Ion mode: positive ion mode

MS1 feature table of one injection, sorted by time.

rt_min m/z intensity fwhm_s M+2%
14.23 291.896 9.1e0 4 -
14.24 505.255 1.7e1 4 -
14.24 483.278 1.0e1 6 -
14.25 113.017 3.2e1 22 -
14.25 284.912 3.0e1 13 -
14.25 110.024 1.7e1 6 -
14.25 580.582 4.1e0 5 -
14.26 270.103 2.2e1 4 -
14.26 223.994 1.7e1 4 -
14.26 141.956 1.6e1 8 -
14.26 570.470 1.2e1 3 -
14.26 215.896 6.1e0 5 -
14.27 163.991 3.0e0 4 -
14.27 158.966 1.5e1 9 -
14.27 114.016 9.1e0 10 -
14.28 142.991 1.8e1 8 -
14.29 399.301 8.1e0 3 -
14.30 113.966 1.5e1 8 -
14.30 117.962 1.3e1 8 -
14.31 564.546 1.1e1 3 -
14.31 102.133 9.1e0 2 -
14.32 100.013 2.0e1 9 -
14.32 165.992 1.9e1 12 -
14.32 110.523 4.1e0 5 -
14.32 241.888 2.0e1 6 -
14.32 270.595 6.1e0 3 -
14.33 186.986 3.1e1 10 -
14.34 101.008 1.1e1 6 -
14.35 102.129 1.2e1 4 -
14.35 531.402 1.2e1 7 -
14.35 112.082 8.1e0 4 -
14.35 568.591 5.1e0 4 -
14.35 391.812 5.1e0 6 -
14.36 125.970 8.1e0 6 -
14.37 145.952 2.6e1 3 -
14.37 541.191 1.6e1 7 -
14.38 112.519 3.5e1 17 -
14.38 137.963 9.2e0 4 -
14.39 448.249 1.8e1 3 -
14.39 185.985 8.1e0 5 -
14.40 113.517 7.1e0 5 -
14.41 244.890 1.1e1 5 -
14.42 145.957 2.8e1 2 -
14.43 113.965 8.8e0 4 -
14.43 614.517 7.1e0 5 -
14.43 101.968 5.1e0 5 -
14.43 186.984 2.6e1 4 -
14.43 483.253 6.4e0 4 -
14.43 408.389 6.1e0 4 -
14.43 494.454 4.9e0 4 -
14.44 182.967 4.0e1 20 -
14.44 284.918 2.4e1 4 -
14.44 449.270 1.3e1 6 -
14.44 367.195 8.1e0 5 -
14.45 114.016 1.2e1 6 -
14.45 256.917 1.2e1 4 -
14.45 564.555 5.1e0 4 -
14.46 117.963 8.1e0 4 -
14.47 154.972 1.3e1 4 -
14.48 468.457 8.1e0 3 -
14.49 101.009 1.3e1 9 -
14.49 448.269 1.1e1 3 -
14.49 144.986 1.6e1 2 -
14.49 541.204 1.4e1 5 -
14.49 536.531 9.1e0 4 -
14.49 554.556 8.1e0 3 -
14.49 520.500 7.1e0 7 -
14.49 112.086 6.1e0 4 -
14.49 550.519 6.1e0 4 -
14.49 100.963 6.1e0 5 -
14.49 369.172 5.1e0 4 -
14.50 562.533 7.1e0 4 -
14.51 286.918 1.4e1 3 -
14.51 526.424 7.1e0 3 -
14.52 554.479 5.1e0 2 -
14.53 112.521 3.5e1 4 -
14.54 241.890 1.6e1 7 -
14.54 576.569 1.1e1 6 -
14.54 538.537 1.0e1 4 -
14.54 137.967 9.1e0 5 -
14.55 552.550 1.1e1 3 -
14.55 100.960 7.0e0 7 -
14.56 145.962 2.6e1 10 -
14.56 594.606 8.9e0 5 -
14.57 141.986 3.9e1 7 -
14.57 602.573 9.1e0 4 -
14.58 506.466 1.2e1 5 -
14.58 313.909 6.1e0 6 -
14.59 256.268 2.5e1 4 -
14.59 284.916 2.3e1 4 -
14.59 485.307 1.2e1 4 -
14.59 302.984 1.1e1 8 -
14.59 156.995 1.1e1 7 -
14.60 505.265 2.0e1 11 -
14.60 536.520 1.1e1 5 -
14.60 562.559 8.1e0 4 -
14.60 493.464 7.1e0 4 -
14.61 666.684 4.1e0 5 -
14.62 284.913 2.9e1 3 -
14.62 142.994 1.8e1 4 -
